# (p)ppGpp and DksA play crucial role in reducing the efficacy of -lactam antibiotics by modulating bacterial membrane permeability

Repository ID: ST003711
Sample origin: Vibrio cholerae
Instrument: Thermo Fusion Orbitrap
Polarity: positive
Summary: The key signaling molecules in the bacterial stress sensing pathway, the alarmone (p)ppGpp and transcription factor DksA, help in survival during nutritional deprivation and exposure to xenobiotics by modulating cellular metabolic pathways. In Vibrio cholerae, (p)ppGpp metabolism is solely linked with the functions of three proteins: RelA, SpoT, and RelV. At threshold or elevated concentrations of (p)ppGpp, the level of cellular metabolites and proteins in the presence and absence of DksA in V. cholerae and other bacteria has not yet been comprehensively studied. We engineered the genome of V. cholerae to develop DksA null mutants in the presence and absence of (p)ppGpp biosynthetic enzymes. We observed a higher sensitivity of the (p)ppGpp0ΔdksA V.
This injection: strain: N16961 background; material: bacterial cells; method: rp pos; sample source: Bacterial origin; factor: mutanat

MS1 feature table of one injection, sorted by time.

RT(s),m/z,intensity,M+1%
79,237.1849,4.4e3,-
79,143.9590,3.2e3,-
81,176.0554,1.3e4,-
81,680.1104,1.2e4,-
81,159.9692,9.1e3,-
81,271.0901,8.9e3,-
81,136.1050,5.9e3,-
81,141.0139,4.5e3,-
81,117.0547,4.4e3,-
81,292.2200,4.0e3,-
82,133.0319,2.7e4,-
82,168.0656,1.2e4,-
82,104.0529,1.0e4,-
82,148.0428,7.6e3,-
82,309.0946,6.1e3,-
82,158.0448,5.6e3,-
82,246.0973,4.9e3,-
82,264.1078,4.7e3,-
82,161.1173,3.9e3,-
82,267.1956,3.8e3,-
84,236.0765,4.8e3,-
84,272.2666,4.7e3,-
84,203.1431,4.7e3,-
84,520.1394,4.6e3,-
84,129.0659,4.0e3,-
84,137.0458,3.9e3,-
84,100.0394,3.7e3,-
86,171.0264,2.4e4,-
86,224.0670,1.5e4,-
86,131.0340,1.3e4,-
86,207.0799,1.1e4,-
86,232.9970,7.1e3,-
86,118.0500,5.1e3,-
88,130.9652,1.4e4,-
88,91.0391,7.9e3,-
88,173.5422,6.2e3,-
88,139.0390,3.9e3,-
89,255.2683,1.1e4,-
89,193.1217,5.0e3,-
89,278.1833,4.1e3,-
